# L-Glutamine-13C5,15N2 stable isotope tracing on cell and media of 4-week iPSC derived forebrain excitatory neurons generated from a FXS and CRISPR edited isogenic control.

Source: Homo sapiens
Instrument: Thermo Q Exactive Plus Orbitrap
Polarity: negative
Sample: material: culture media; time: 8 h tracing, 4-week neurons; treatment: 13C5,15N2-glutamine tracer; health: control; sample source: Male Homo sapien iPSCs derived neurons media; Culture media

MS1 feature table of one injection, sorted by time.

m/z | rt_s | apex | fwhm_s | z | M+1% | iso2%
182.046 | 930 | 5.7e5 | 88 | - | - | -
188.046 | 930 | 5.0e5 | 63 | - | - | -
206.068 | 930 | 4.8e5 | 47 | - | - | -
217.084 | 930 | 4.7e5 | 70 | - | - | -
84.027 | 930 | 4.3e5 | 66 | - | - | -
95.060 | 930 | 4.1e5 | 90 | - | - | -
215.068 | 930 | 3.8e5 | 89 | - | - | -
238.073 | 930 | 3.5e5 | 6 | - | - | -
131.043 | 930 | 3.4e5 | 66 | - | - | -
165.066 | 930 | 3.0e5 | 55 | - | - | -
149.071 | 930 | 2.9e5 | 69 | - | - | -
163.025 | 930 | 2.8e5 | 30 | - | - | -
106.043 | 930 | 2.8e5 | 6 | - | - | -
211.062 | 930 | 2.8e5 | 79 | - | - | -
151.070 | 930 | 2.6e5 | 72 | - | - | -
195.067 | 930 | 2.6e5 | 47 | - | - | -
195.088 | 930 | 2.3e5 | 27 | - | - | -
254.080 | 930 | 2.1e5 | 9 | - | - | -
176.093 | 930 | 2.1e5 | 22 | - | - | -
275.090 | 930 | 2.0e5 | 4 | - | - | -
189.089 | 930 | 2.0e5 | 50 | - | - | -
250.085 | 930 | 1.9e5 | 30 | - | - | -
173.057 | 930 | 1.8e5 | 9 | - | - | -
266.080 | 930 | 1.7e5 | 6 | - | - | -
192.052 | 930 | 1.7e5 | 13 | - | - | -
202.081 | 930 | 1.6e5 | 6 | - | - | -
292.095 | 930 | 1.6e5 | 6 | - | - | -
125.054 | 930 | 1.6e5 | 6 | - | - | -
266.105 | 930 | 1.4e5 | 4 | - | - | -
328.117 | 930 | 1.3e5 | 4 | - | - | -
193.036 | 930 | 1.3e5 | 6 | - | - | -
102.055 | 932 | 1.8e5 | 32 | - | - | -
215.105 | 932 | 1.7e5 | 13 | - | - | -
279.111 | 932 | 1.3e5 | 4 | - | - | -
303.121 | 932 | 1.1e5 | 16 | - | - | -
101.034 | 933 | 2.2e5 | 34 | - | - | -
130.050 | 933 | 1.6e5 | 7 | - | - | -
224.915 | 933 | 1.2e5 | 4 | - | - | -
161.054 | 934 | 2.2e5 | 23 | - | - | -
180.957 | 934 | 2.0e5 | 6 | - | - | -
